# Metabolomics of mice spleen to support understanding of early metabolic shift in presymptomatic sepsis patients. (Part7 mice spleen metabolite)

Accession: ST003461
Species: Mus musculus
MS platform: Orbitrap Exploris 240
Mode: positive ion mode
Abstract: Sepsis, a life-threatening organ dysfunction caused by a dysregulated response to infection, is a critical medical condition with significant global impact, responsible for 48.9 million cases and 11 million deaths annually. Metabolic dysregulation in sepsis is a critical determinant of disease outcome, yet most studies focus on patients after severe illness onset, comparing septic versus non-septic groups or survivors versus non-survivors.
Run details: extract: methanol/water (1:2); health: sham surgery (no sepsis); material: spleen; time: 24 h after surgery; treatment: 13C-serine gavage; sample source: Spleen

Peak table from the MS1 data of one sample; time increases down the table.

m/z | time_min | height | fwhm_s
475.241 | 4.79 | 9.3e5 | 3
253.067 | 4.79 | 4.9e5 | 3
678.776 | 4.79 | 4.8e5 | 4
363.212 | 4.80 | 1.5e6 | 3
319.866 | 4.80 | 9.4e5 | 3
127.050 | 4.80 | 6.6e5 | 3
323.064 | 4.80 | 6.1e5 | 3
488.265 | 4.80 | 5.8e5 | 2
225.087 | 4.80 | 4.8e5 | 5
458.273 | 4.80 | 3.5e5 | 3
290.135 | 4.81 | 1.9e6 | 3
264.095 | 4.81 | 1.1e6 | 3
398.204 | 4.81 | 1.1e6 | 3
344.721 | 4.81 | 7.2e5 | 3
407.207 | 4.81 | 6.1e5 | 3
229.155 | 4.81 | 5.8e5 | 3
339.059 | 4.81 | 4.3e5 | 3
243.163 | 4.81 | 4.1e5 | 4
485.326 | 4.81 | 3.9e5 | 3
273.108 | 4.81 | 3.9e5 | 3
257.160 | 4.81 | 3.4e5 | 4
327.166 | 4.81 | 3.1e5 | 3
236.128 | 4.81 | 2.9e5 | 5
679.110 | 4.81 | 2.9e5 | 5
315.194 | 4.82 | 7.9e5 | 3
627.144 | 4.82 | 5.5e5 | 3
530.130 | 4.82 | 5.2e5 | 3
375.224 | 4.82 | 5.1e5 | 3
655.586 | 4.82 | 4.8e5 | 3
655.386 | 4.82 | 4.3e5 | 3
626.893 | 4.82 | 4.2e5 | 3
281.640 | 4.82 | 4.0e5 | 3
472.289 | 4.82 | 3.7e5 | 3
655.786 | 4.82 | 3.5e5 | 3
331.234 | 4.82 | 3.0e5 | 3
258.145 | 4.83 | 1.5e6 | 3
662.661 | 4.83 | 1.2e6 | 3
662.912 | 4.83 | 9.0e5 | 3
592.655 | 4.83 | 8.7e5 | 3
530.330 | 4.83 | 8.3e5 | 3
530.531 | 4.83 | 6.6e5 | 3
501.776 | 4.83 | 6.5e5 | 3
662.410 | 4.83 | 6.1e5 | 4
663.162 | 4.83 | 4.6e5 | 4
530.731 | 4.83 | 4.1e5 | 3
156.138 | 4.83 | 3.6e5 | 3
246.145 | 4.83 | 2.9e5 | 3
384.188 | 4.84 | 9.9e5 | 3
412.717 | 4.84 | 4.8e5 | 2
473.265 | 4.84 | 4.6e5 | 3
487.293 | 4.84 | 3.1e5 | 3
233.113 | 4.86 | 2.2e6 | 3
318.177 | 4.86 | 1.7e6 | 3
311.124 | 4.86 | 1.6e6 | 3
301.205 | 4.86 | 1.4e6 | 3
359.265 | 4.86 | 1.2e6 | 3
416.262 | 4.86 | 9.9e5 | 3
261.090 | 4.86 | 7.9e5 | 3
279.101 | 4.86 | 7.4e5 | 4
656.652 | 4.86 | 5.2e5 | 3
656.540 | 4.86 | 5.0e5 | 3
259.158 | 4.86 | 5.0e5 | 2
294.197 | 4.86 | 4.5e5 | 3
656.762 | 4.86 | 3.5e5 | 3
402.234 | 4.86 | 3.4e5 | 3
255.095 | 4.86 | 3.3e5 | 3
315.646 | 4.86 | 3.3e5 | 3
183.076 | 4.86 | 3.3e5 | 3
252.159 | 4.87 | 7.3e5 | 7
104.071 | 4.87 | 6.3e5 | 4
378.753 | 4.87 | 5.5e5 | 3
317.159 | 4.87 | 4.4e5 | 3
245.113 | 4.87 | 3.3e5 | 2
613.384 | 4.87 | 3.1e5 | 3
738.482 | 4.87 | 2.7e5 | 3
345.213 | 4.88 | 1.2e6 | 3
375.235 | 4.88 | 1.1e6 | 3
306.166 | 4.88 | 8.4e5 | 3
260.160 | 4.88 | 7.8e5 | 3
187.108 | 4.88 | 5.3e5 | 3
171.113 | 4.88 | 5.1e5 | 3
74.060 | 4.88 | 4.5e5 | 13
732.379 | 4.88 | 4.4e5 | 3
227.100 | 4.88 | 4.2e5 | 3
440.225 | 4.88 | 3.2e5 | 3
364.724 | 4.88 | 3.0e5 | 3
604.896 | 4.88 | 3.0e5 | 3
172.133 | 4.89 | 5.4e5 | 3
400.256 | 4.89 | 4.2e5 | 3
215.660 | 4.89 | 4.0e5 | 3
424.206 | 4.89 | 4.0e5 | 3
317.182 | 4.89 | 3.9e5 | 3
599.764 | 4.89 | 3.2e5 | 3
335.188 | 4.89 | 2.8e5 | 3
495.273 | 4.90 | 1.2e6 | 3
384.711 | 4.90 | 9.0e5 | 3
331.198 | 4.90 | 8.5e5 | 3
473.345 | 4.90 | 5.0e5 | 3
304.187 | 4.90 | 4.9e5 | 3
237.176 | 4.90 | 4.1e5 | 2
266.111 | 4.90 | 3.3e5 | 4
428.262 | 4.90 | 3.0e5 | 4
535.306 | 4.91 | 1.9e6 | 3
244.129 | 4.91 | 1.8e6 | 5
320.182 | 4.91 | 1.1e6 | 3
349.185 | 4.91 | 6.7e5 | 3
237.090 | 4.91 | 5.2e5 | 3
293.711 | 4.91 | 4.2e5 | 3
401.731 | 4.91 | 3.6e5 | 3
402.247 | 4.91 | 3.6e5 | 3
317.218 | 4.92 | 1.9e6 | 3
388.238 | 4.92 | 1.4e6 | 3
113.035 | 4.92 | 1.1e6 | 3
251.064 | 4.92 | 9.7e5 | 2
222.656 | 4.92 | 9.3e5 | 3
259.161 | 4.92 | 6.9e5 | 3
733.275 | 4.92 | 4.8e5 | 3
272.682 | 4.92 | 4.5e5 | 3
248.666 | 4.92 | 3.9e5 | 2
404.175 | 4.92 | 3.9e5 | 3
733.109 | 4.92 | 3.7e5 | 3
426.246 | 4.92 | 3.7e5 | 3
802.957 | 4.92 | 3.4e5 | 3
476.277 | 4.92 | 3.3e5 | 5
628.665 | 4.92 | 3.3e5 | 3
234.650 | 4.93 | 1.2e6 | 3
613.971 | 4.93 | 1.2e6 | 3
614.172 | 4.93 | 1.1e6 | 3
767.463 | 4.93 | 1.1e6 | 3
613.770 | 4.93 | 8.6e5 | 3
468.293 | 4.93 | 8.2e5 | 3
614.371 | 4.93 | 8.1e5 | 3
545.297 | 4.93 | 7.5e5 | 3
767.212 | 4.93 | 6.9e5 | 4
489.249 | 4.93 | 6.4e5 | 3
511.810 | 4.93 | 4.9e5 | 3
316.234 | 4.93 | 4.7e5 | 2
511.979 | 4.93 | 4.5e5 | 3
766.962 | 4.93 | 4.3e5 | 3
614.573 | 4.93 | 3.9e5 | 3
284.160 | 4.93 | 3.5e5 | 5
153.066 | 4.93 | 3.3e5 | 3
737.774 | 4.93 | 3.1e5 | 3
129.102 | 4.93 | 3.1e5 | 3
737.942 | 4.93 | 2.9e5 | 3
206.139 | 4.94 | 1.8e6 | 3
432.220 | 4.94 | 1.7e6 | 3
197.626 | 4.94 | 1.3e6 | 3
260.635 | 4.94 | 9.0e5 | 3
356.745 | 4.94 | 8.8e5 | 3
302.244 | 4.94 | 7.9e5 | 3
604.318 | 4.94 | 7.8e5 | 3
318.631 | 4.94 | 7.1e5 | 3
283.158 | 4.94 | 5.9e5 | 3
640.414 | 4.94 | 4.8e5 | 3
427.279 | 4.94 | 3.6e5 | 3
270.145 | 4.94 | 3.6e5 | 5
398.203 | 4.94 | 3.5e5 | 3
439.926 | 4.94 | 2.8e5 | 3
471.220 | 4.96 | 1.9e6 | 3
274.140 | 4.96 | 1.1e6 | 3
422.240 | 4.96 | 9.5e5 | 3
459.292 | 4.96 | 8.5e5 | 3
621.173 | 4.96 | 8.0e5 | 3
621.374 | 4.96 | 7.4e5 | 3
776.214 | 4.96 | 5.5e5 | 3
776.465 | 4.96 | 5.0e5 | 3
493.292 | 4.96 | 4.9e5 | 3
361.172 | 4.96 | 4.8e5 | 3
620.973 | 4.96 | 4.5e5 | 4
301.150 | 4.96 | 4.4e5 | 3
621.574 | 4.96 | 4.2e5 | 4
345.225 | 4.96 | 3.7e5 | 7
775.963 | 4.96 | 3.0e5 | 4
176.092 | 4.97 | 2.5e6 | 3
231.134 | 4.97 | 7.1e5 | 2
144.066 | 4.97 | 6.6e5 | 3
112.051 | 4.97 | 4.8e5 | 3
418.209 | 4.97 | 4.5e5 | 3
711.925 | 4.97 | 3.9e5 | 3
725.946 | 4.98 | 2.4e6 | 3
240.650 | 4.98 | 1.0e6 | 3
482.236 | 4.98 | 9.7e5 | 3
368.229 | 4.98 | 9.3e5 | 2
502.272 | 4.98 | 4.2e5 | 3
480.294 | 4.98 | 4.1e5 | 3
290.171 | 4.98 | 3.0e5 | 3
568.976 | 4.99 | 2.1e6 | 3
222.112 | 4.99 | 8.7e5 | 13
136.076 | 4.99 | 8.6e5 | 3
260.161 | 4.99 | 6.4e5 | 3
248.653 | 4.99 | 6.3e5 | 2
852.961 | 4.99 | 3.7e5 | 3
126.066 | 5.00 | 2.4e6 | 3
336.096 | 5.00 | 1.2e6 | 2
291.119 | 5.00 | 1.2e6 | 3
397.220 | 5.00 | 9.1e5 | 3
225.121 | 5.00 | 7.8e5 | 3
273.108 | 5.00 | 7.5e5 | 3
315.166 | 5.00 | 6.1e5 | 5
733.102 | 5.00 | 5.0e5 | 3
320.182 | 5.00 | 4.8e5 | 5
227.103 | 5.00 | 3.5e5 | 3
268.127 | 5.01 | 1.8e6 | 3
635.581 | 5.01 | 1.6e6 | 4
794.224 | 5.01 | 1.2e6 | 4
793.973 | 5.01 | 1.2e6 | 4
157.097 | 5.01 | 1.1e6 | 3
635.180 | 5.01 | 1.0e6 | 4
635.781 | 5.01 | 1.0e6 | 4
793.723 | 5.01 | 6.8e5 | 4
389.251 | 5.01 | 5.2e5 | 3
529.651 | 5.01 | 4.8e5 | 4
635.982 | 5.01 | 4.7e5 | 5
733.269 | 5.01 | 4.3e5 | 4
402.246 | 5.01 | 3.9e5 | 3
529.485 | 5.01 | 3.7e5 | 3
628.516 | 5.01 | 3.5e5 | 3
727.694 | 5.01 | 3.0e5 | 3
879.721 | 5.01 | 2.9e5 | 3
635.380 | 5.02 | 1.6e6 | 4
441.209 | 5.02 | 1.1e6 | 3
340.198 | 5.02 | 8.8e5 | 3
70.065 | 5.02 | 3.8e5 | 3
415.197 | 5.02 | 3.2e5 | 6
638.184 | 5.02 | 3.0e5 | 3
638.385 | 5.02 | 2.8e5 | 3
359.265 | 5.03 | 9.3e5 | 3
436.272 | 5.03 | 7.6e5 | 3
347.229 | 5.03 | 6.9e5 | 3
317.218 | 5.03 | 3.5e5 | 3
383.204 | 5.03 | 3.0e5 | 3
596.565 | 5.04 | 1.5e6 | 3
187.108 | 5.04 | 1.4e6 | 3
596.765 | 5.04 | 1.2e6 | 3
745.454 | 5.04 | 1.0e6 | 3
596.364 | 5.04 | 8.4e5 | 3
745.203 | 5.04 | 7.5e5 | 3
659.378 | 5.04 | 4.9e5 | 2
359.240 | 5.04 | 4.4e5 | 3
398.203 | 5.04 | 3.7e5 | 3
711.752 | 5.04 | 3.7e5 | 3
370.208 | 5.04 | 3.6e5 | 5
497.305 | 5.04 | 3.0e5 | 3
307.044 | 5.06 | 1.0e6 | 3
596.966 | 5.06 | 7.4e5 | 4
416.287 | 5.06 | 6.0e5 | 3
575.125 | 5.06 | 4.7e5 | 3
402.307 | 5.06 | 4.2e5 | 3
597.166 | 5.06 | 4.0e5 | 3
369.013 | 5.06 | 3.9e5 | 3
138.043 | 5.06 | 3.9e5 | 3
711.919 | 5.06 | 3.3e5 | 3
497.472 | 5.06 | 3.2e5 | 3
460.289 | 5.06 | 3.1e5 | 3
217.118 | 5.07 | 2.1e6 | 3
412.248 | 5.07 | 2.0e6 | 3
310.176 | 5.07 | 2.0e6 | 8
258.145 | 5.07 | 1.8e6 | 4
319.709 | 5.07 | 1.4e6 | 3
540.848 | 5.07 | 1.3e6 | 3
587.351 | 5.07 | 1.1e6 | 3
437.267 | 5.07 | 7.4e5 | 3
388.256 | 5.07 | 4.5e5 | 4
359.193 | 5.07 | 3.8e5 | 3
245.100 | 5.07 | 3.5e5 | 15
332.193 | 5.07 | 3.4e5 | 3
418.266 | 5.07 | 3.1e5 | 3
360.901 | 5.07 | 3.0e5 | 3
323.133 | 5.07 | 2.8e5 | 4
274.176 | 5.08 | 2.2e6 | 5
345.225 | 5.08 | 2.1e6 | 3
427.266 | 5.08 | 1.9e6 | 3
544.382 | 5.08 | 1.6e6 | 3
272.694 | 5.08 | 1.5e6 | 3
603.967 | 5.08 | 7.9e5 | 3
223.118 | 5.08 | 7.4e5 | 15
307.122 | 5.08 | 7.0e5 | 3
754.456 | 5.08 | 6.8e5 | 4
417.246 | 5.08 | 6.0e5 | 5
391.903 | 5.08 | 5.2e5 | 3
448.235 | 5.08 | 4.5e5 | 3
754.205 | 5.08 | 3.7e5 | 5
402.271 | 5.09 | 2.0e6 | 3
437.772 | 5.09 | 1.4e6 | 3
333.156 | 5.09 | 1.0e6 | 3
603.767 | 5.09 | 8.1e5 | 3
314.091 | 5.09 | 7.9e5 | 3
754.707 | 5.09 | 6.7e5 | 4
199.144 | 5.09 | 5.7e5 | 5
603.566 | 5.09 | 5.3e5 | 4
391.719 | 5.09 | 4.8e5 | 3
604.168 | 5.09 | 4.7e5 | 4
292.184 | 5.09 | 4.4e5 | 3
627.176 | 5.09 | 3.2e5 | 3
654.034 | 5.09 | 3.0e5 | 5
269.113 | 5.10 | 1.5e6 | 3
359.265 | 5.10 | 1.1e6 | 3
303.166 | 5.10 | 6.9e5 | 3
250.184 | 5.10 | 5.8e5 | 3
529.273 | 5.10 | 4.8e5 | 3
374.240 | 5.10 | 4.1e5 | 3
630.998 | 5.10 | 3.7e5 | 3
239.648 | 5.10 | 3.5e5 | 3
499.360 | 5.10 | 2.9e5 | 3
306.081 | 5.11 | 2.1e6 | 3
488.235 | 5.11 | 1.2e6 | 3
326.182 | 5.11 | 1.2e6 | 3
276.138 | 5.11 | 7.0e5 | 2
494.297 | 5.11 | 6.4e5 | 3
374.204 | 5.11 | 4.1e5 | 3
361.245 | 5.12 | 2.3e6 | 3
418.230 | 5.12 | 6.7e5 | 3
331.198 | 5.12 | 4.7e5 | 3
87.100 | 5.12 | 4.0e5 | 3
271.075 | 5.12 | 3.0e5 | 5
484.954 | 5.13 | 2.3e6 | 3
617.773 | 5.13 | 1.4e6 | 4
771.965 | 5.13 | 1.1e6 | 3
207.080 | 5.13 | 9.0e5 | 3
726.927 | 5.13 | 8.8e5 | 3
225.121 | 5.13 | 8.4e5 | 3
401.215 | 5.13 | 6.1e5 | 3
601.828 | 5.13 | 6.0e5 | 3
546.806 | 5.13 | 5.7e5 | 3
515.146 | 5.13 | 4.6e5 | 3
364.873 | 5.13 | 4.1e5 | 3
430.229 | 5.13 | 3.7e5 | 3
620.577 | 5.13 | 2.8e5 | 3
387.272 | 5.14 | 2.4e6 | 3
617.974 | 5.14 | 2.0e6 | 4
618.174 | 5.14 | 1.9e6 | 3
772.216 | 5.14 | 1.8e6 | 3
340.719 | 5.14 | 1.7e6 | 3
268.127 | 5.14 | 1.5e6 | 3
89.060 | 5.14 | 1.3e6 | 3
239.103 | 5.14 | 1.3e6 | 3
342.166 | 5.14 | 1.2e6 | 3
618.375 | 5.14 | 1.2e6 | 4
147.076 | 5.14 | 9.4e5 | 3
229.118 | 5.14 | 8.6e5 | 3
488.972 | 5.14 | 8.0e5 | 3
507.979 | 5.14 | 8.0e5 | 3
388.256 | 5.14 | 5.5e5 | 3
618.575 | 5.14 | 5.4e5 | 3
515.313 | 5.14 | 4.6e5 | 3
173.078 | 5.14 | 4.4e5 | 3
620.977 | 5.14 | 3.7e5 | 4
620.777 | 5.14 | 3.6e5 | 4
775.719 | 5.14 | 3.5e5 | 3
286.176 | 5.14 | 3.0e5 | 5
429.247 | 5.14 | 2.9e5 | 5
316.150 | 5.14 | 2.8e5 | 4
241.118 | 5.15 | 2.1e6 | 3
444.779 | 5.15 | 2.0e6 | 3
258.145 | 5.15 | 1.8e6 | 3
258.174 | 5.15 | 1.7e6 | 3
240.134 | 5.15 | 1.6e6 | 3
296.124 | 5.15 | 1.5e6 | 3
261.144 | 5.15 | 4.5e5 | 3
368.229 | 5.15 | 3.5e5 | 3
489.623 | 5.15 | 3.3e5 | 2
659.378 | 5.15 | 3.0e5 | 3
498.231 | 5.17 | 1.3e6 | 2
245.113 | 5.17 | 8.0e5 | 3
381.213 | 5.17 | 5.8e5 | 3
455.225 | 5.17 | 4.8e5 | 3
544.255 | 5.18 | 2.4e6 | 2
298.137 | 5.18 | 1.7e6 | 3
259.129 | 5.18 | 1.7e6 | 3
666.386 | 5.18 | 1.3e6 | 3
444.593 | 5.18 | 5.6e5 | 3
114.055 | 5.18 | 5.0e5 | 3
403.231 | 5.18 | 4.0e5 | 3
137.039 | 5.18 | 3.4e5 | 3
550.223 | 5.19 | 2.2e6 | 3
253.118 | 5.19 | 1.8e6 | 3
361.245 | 5.19 | 1.4e6 | 3
291.049 | 5.19 | 1.4e6 | 4
543.135 | 5.19 | 1.4e6 | 3
369.140 | 5.19 | 1.2e6 | 3
187.108 | 5.19 | 9.5e5 | 3
90.055 | 5.19 | 8.7e5 | 3
138.043 | 5.19 | 7.0e5 | 4
567.101 | 5.19 | 4.6e5 | 3
551.304 | 5.19 | 4.6e5 | 3
428.261 | 5.19 | 4.2e5 | 3
345.225 | 5.19 | 4.1e5 | 4
345.213 | 5.19 | 3.9e5 | 3
137.053 | 5.19 | 3.8e5 | 3
137.051 | 5.19 | 3.5e5 | 3
353.018 | 5.19 | 3.5e5 | 3
236.971 | 5.19 | 3.4e5 | 3
314.111 | 5.19 | 3.3e5 | 3
427.230 | 5.19 | 3.2e5 | 3
389.132 | 5.19 | 3.0e5 | 3
490.287 | 5.19 | 3.0e5 | 2
603.383 | 5.20 | 5.7e5 | 2
604.349 | 5.20 | 5.4e5 | 3
573.648 | 5.20 | 5.3e5 | 3
